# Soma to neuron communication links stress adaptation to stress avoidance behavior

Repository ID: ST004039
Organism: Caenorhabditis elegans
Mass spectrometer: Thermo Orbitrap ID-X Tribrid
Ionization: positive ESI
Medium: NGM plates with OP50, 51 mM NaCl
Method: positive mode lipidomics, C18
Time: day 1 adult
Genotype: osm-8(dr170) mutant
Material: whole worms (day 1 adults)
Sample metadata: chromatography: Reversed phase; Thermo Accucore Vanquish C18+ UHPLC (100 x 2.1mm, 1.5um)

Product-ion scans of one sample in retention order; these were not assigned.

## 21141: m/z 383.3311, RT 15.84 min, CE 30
TALL (> 50 %): 383.3298. MEDIUM (10–50 %): 73.4379, 81.1658, 85.3219, 88.1125, 97.4906, 157.2921, 371.0969.

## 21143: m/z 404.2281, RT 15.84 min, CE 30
TALL (> 50 %): 88.1121. MEDIUM (10–50 %): 59.0605, 157.1249, 175.0495, 180.1552.

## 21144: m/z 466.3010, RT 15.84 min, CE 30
TALL (> 50 %): 56.8004, 107.9099, 108.7270, 123.0812.

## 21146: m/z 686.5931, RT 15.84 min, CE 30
TALL (> 50 %): 72.2110, 139.1541, 140.6019, 296.4932, 326.8309.

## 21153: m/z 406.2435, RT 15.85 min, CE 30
TALL (> 50 %): 88.1121. MEDIUM (10–50 %): 86.0122, 178.1367, 309.7494, 363.0836.

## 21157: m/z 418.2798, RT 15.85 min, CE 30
TALL (> 50 %): 59.0605, 74.0966, 88.1119, 102.1281. MEDIUM (10–50 %): 52.0118, 326.9707.

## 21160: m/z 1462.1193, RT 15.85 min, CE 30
TALL (> 50 %): 605.5508. MEDIUM (10–50 %): 339.2883, 606.5594. SHORT (≤ 10 %): 164.1163, 288.9897, 378.2762, 505.3309.

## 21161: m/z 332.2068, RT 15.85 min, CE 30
TALL (> 50 %): 88.1120. MEDIUM (10–50 %): 60.1020, 129.0572, 228.7200, 302.7077.

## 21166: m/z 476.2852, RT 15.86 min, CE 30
TALL (> 50 %): 55.0197, 86.5309, 88.1119, 97.8465, 108.4342, 444.5774.

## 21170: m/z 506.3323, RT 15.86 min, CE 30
TALL (> 50 %): 88.1122. MEDIUM (10–50 %): 75.0479, 87.9921, 111.0809, 145.8397, 195.1062, 459.4676.

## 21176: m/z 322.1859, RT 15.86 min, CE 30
TALL (> 50 %): 50.4680, 56.7651, 93.3082.

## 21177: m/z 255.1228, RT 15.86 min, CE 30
TALL (> 50 %): 58.0540, 73.7423, 89.8688, 96.8701.

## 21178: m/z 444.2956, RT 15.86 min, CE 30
TALL (> 50 %): 88.1120. MEDIUM (10–50 %): 59.0603, 101.9182, 112.8485, 153.0887.

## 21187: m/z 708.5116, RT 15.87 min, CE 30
TALL (> 50 %): 495.2658, 551.3274, 607.3945. MEDIUM (10–50 %): 439.2031, 496.2711, 663.4577. SHORT (≤ 10 %): 552.3314.

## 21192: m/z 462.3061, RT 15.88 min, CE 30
TALL (> 50 %): 59.0605, 88.1121, 102.1279, 292.3409, 441.4295.

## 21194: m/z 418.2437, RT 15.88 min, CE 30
TALL (> 50 %): 88.1119. MEDIUM (10–50 %): 51.0790, 108.6156, 131.4768, 144.3601, 150.6485, 364.7938.

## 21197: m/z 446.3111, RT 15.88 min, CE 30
TALL (> 50 %): 88.1121. MEDIUM (10–50 %): 56.9380, 59.0604, 61.0559, 102.1274, 306.2251, 392.3196.

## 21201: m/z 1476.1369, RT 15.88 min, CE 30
TALL (> 50 %): 589.5588, 605.5519. MEDIUM (10–50 %): 160.1515, 184.0735, 479.1232.

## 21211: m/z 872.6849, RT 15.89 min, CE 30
TALL (> 50 %): 184.0731. SHORT (≤ 10 %): 104.1073, 124.9999, 185.0761, 814.6252, 815.6479.

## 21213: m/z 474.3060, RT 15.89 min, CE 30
TALL (> 50 %): 59.0605, 88.1119, 102.1274. MEDIUM (10–50 %): 430.0343.

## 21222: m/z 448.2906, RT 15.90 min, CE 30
TALL (> 50 %): 88.1119. MEDIUM (10–50 %): 59.0604, 184.5495, 193.7458, 200.1595, 306.4467.

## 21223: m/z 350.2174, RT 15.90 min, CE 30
TALL (> 50 %): 134.5837, 173.5196, 176.1584, 246.8008, 262.6011.

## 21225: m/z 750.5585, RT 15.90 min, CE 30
TALL (> 50 %): 88.1120. SHORT (≤ 10 %): 140.0574, 171.8792, 186.8955, 186.9691, 290.0153.

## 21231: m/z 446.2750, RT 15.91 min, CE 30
TALL (> 50 %): 88.1120. MEDIUM (10–50 %): 85.0947, 133.1043, 233.1827.

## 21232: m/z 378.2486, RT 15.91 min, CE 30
TALL (> 50 %): 53.6690.

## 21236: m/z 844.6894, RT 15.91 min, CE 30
TALL (> 50 %): 184.0733. MEDIUM (10–50 %): 156.1643, 192.1591, 208.0298, 315.0540, 541.5714.

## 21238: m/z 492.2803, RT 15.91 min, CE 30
TALL (> 50 %): 59.0604, 102.1276. MEDIUM (10–50 %): 88.1123, 95.1009, 135.9139.

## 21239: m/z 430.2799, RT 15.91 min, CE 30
TALL (> 50 %): 67.8012, 88.1119. MEDIUM (10–50 %): 52.8312, 59.0605, 70.7452, 90.4465, 227.3669, 297.5812.

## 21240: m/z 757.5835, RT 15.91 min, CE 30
TALL (> 50 %): 97.1011, 363.2874, 365.2978, 616.5775. MEDIUM (10–50 %): 481.5342, 604.6568, 624.5787, 663.7165, 735.2072.

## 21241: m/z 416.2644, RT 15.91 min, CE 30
TALL (> 50 %): 88.1122. MEDIUM (10–50 %): 58.9767, 102.1278, 277.3213.

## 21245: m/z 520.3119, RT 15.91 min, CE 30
TALL (> 50 %): 59.0603, 88.1121, 97.0646, 131.9670, 277.8137.

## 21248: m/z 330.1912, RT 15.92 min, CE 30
TALL (> 50 %): 54.0981, 92.8868, 161.9795.

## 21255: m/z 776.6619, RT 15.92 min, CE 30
TALL (> 50 %): 184.0732. MEDIUM (10–50 %): 185.0768. SHORT (≤ 10 %): 86.0961, 120.9664, 124.9996, 146.9821, 186.0776, 733.5073.

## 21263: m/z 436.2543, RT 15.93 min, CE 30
TALL (> 50 %): 149.0232. MEDIUM (10–50 %): 71.0855, 167.0339. SHORT (≤ 10 %): 58.3499, 65.6590, 98.6992, 113.8292, 117.7948.

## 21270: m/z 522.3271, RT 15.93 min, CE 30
TALL (> 50 %): 68.8146, 88.1119. MEDIUM (10–50 %): 76.3921, 85.7427.

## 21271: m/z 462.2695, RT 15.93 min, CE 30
TALL (> 50 %): 59.0602, 88.1120, 92.1149, 102.1277. MEDIUM (10–50 %): 66.0084, 82.0049.

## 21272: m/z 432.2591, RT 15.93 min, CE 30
TALL (> 50 %): 88.1118. MEDIUM (10–50 %): 56.1685, 59.0601, 92.2126, 103.5624, 110.5156.

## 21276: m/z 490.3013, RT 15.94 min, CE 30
TALL (> 50 %): 59.0603, 88.1121, 440.3462. MEDIUM (10–50 %): 68.9984, 105.9703.

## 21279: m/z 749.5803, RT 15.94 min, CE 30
TALL (> 50 %): 88.1123. MEDIUM (10–50 %): 121.8775, 279.9142, 400.1881, 603.7979, 607.5571, 608.5639, 673.9257.

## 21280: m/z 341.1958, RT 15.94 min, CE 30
TALL (> 50 %): 76.6114, 89.0301, 204.2083, 299.2763.

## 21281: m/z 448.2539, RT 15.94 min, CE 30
TALL (> 50 %): 88.1118. MEDIUM (10–50 %): 63.7357, 66.1731, 72.7114, 91.5833, 97.0648, 102.1277, 124.6267, 196.3545, 230.4283.

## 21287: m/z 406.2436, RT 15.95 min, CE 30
TALL (> 50 %): 88.1118, 124.3928, 292.5815, 379.6110. MEDIUM (10–50 %): 107.3843.

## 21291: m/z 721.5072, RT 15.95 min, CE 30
TALL (> 50 %): 91.7073, 116.4573, 155.9254, 188.9393, 199.3523, 266.1593, 282.4117, 312.6062.

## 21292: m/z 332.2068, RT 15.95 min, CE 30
TALL (> 50 %): 88.1121, 171.7924, 243.9900, 324.0627.

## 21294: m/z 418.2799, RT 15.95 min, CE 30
TALL (> 50 %): 59.0604, 61.4525, 70.9826, 88.1119, 98.4138, 120.5670, 136.6719.

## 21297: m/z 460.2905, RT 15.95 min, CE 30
TALL (> 50 %): 88.1122, 119.0856, 159.0653, 383.3146. MEDIUM (10–50 %): 73.0453, 75.0162, 98.8653, 102.1279, 223.1940, 302.7572.

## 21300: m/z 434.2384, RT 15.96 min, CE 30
TALL (> 50 %): 59.0603, 74.0965, 88.1120. MEDIUM (10–50 %): 113.0984, 181.2041, 372.4127, 378.4149.

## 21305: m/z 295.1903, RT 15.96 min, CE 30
TALL (> 50 %): 89.0954, 138.0171.

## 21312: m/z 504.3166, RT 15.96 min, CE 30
TALL (> 50 %): 59.0605, 88.1120. MEDIUM (10–50 %): 60.0237, 234.1152.

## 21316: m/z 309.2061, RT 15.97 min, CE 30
TALL (> 50 %): 92.2861, 96.6069, 106.1199, 108.8690, 132.1602, 163.5749.

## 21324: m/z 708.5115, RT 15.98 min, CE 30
TALL (> 50 %): 495.2676, 551.3275, 607.3913. MEDIUM (10–50 %): 439.2040, 496.2701, 552.3348, 663.4581. SHORT (≤ 10 %): 269.0815, 314.1088, 608.3931.

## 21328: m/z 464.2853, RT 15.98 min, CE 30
TALL (> 50 %): 74.0964. MEDIUM (10–50 %): 88.1120, 329.3578, 382.0775.

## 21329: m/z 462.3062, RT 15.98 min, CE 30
TALL (> 50 %): 59.0604, 88.1122, 102.1271. MEDIUM (10–50 %): 124.0079, 340.7055.

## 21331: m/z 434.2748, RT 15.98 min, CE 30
TALL (> 50 %): 88.1120. MEDIUM (10–50 %): 59.0601, 74.0963, 97.0645, 235.7744, 404.4904, 408.2785.

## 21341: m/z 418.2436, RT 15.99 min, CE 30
TALL (> 50 %): 88.1120. MEDIUM (10–50 %): 50.3861, 51.4927, 111.6671, 119.5216, 143.9655.

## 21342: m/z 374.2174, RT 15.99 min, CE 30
TALL (> 50 %): 88.1119. MEDIUM (10–50 %): 65.9830, 74.0963, 323.1247.

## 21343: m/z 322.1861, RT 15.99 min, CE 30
TALL (> 50 %): 50.0149, 50.2510, 60.4657, 74.0701, 74.2533, 162.7520.

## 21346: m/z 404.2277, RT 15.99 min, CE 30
TALL (> 50 %): 88.1122. MEDIUM (10–50 %): 113.6835, 117.7959.

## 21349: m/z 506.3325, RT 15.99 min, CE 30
TALL (> 50 %): 88.1119. MEDIUM (10–50 %): 59.0604, 59.2067, 120.6602, 158.3395, 164.2729, 191.7285, 294.8776, 334.5630.

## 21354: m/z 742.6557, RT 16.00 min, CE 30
TALL (> 50 %): 337.2750. MEDIUM (10–50 %): 94.9498, 598.8354.
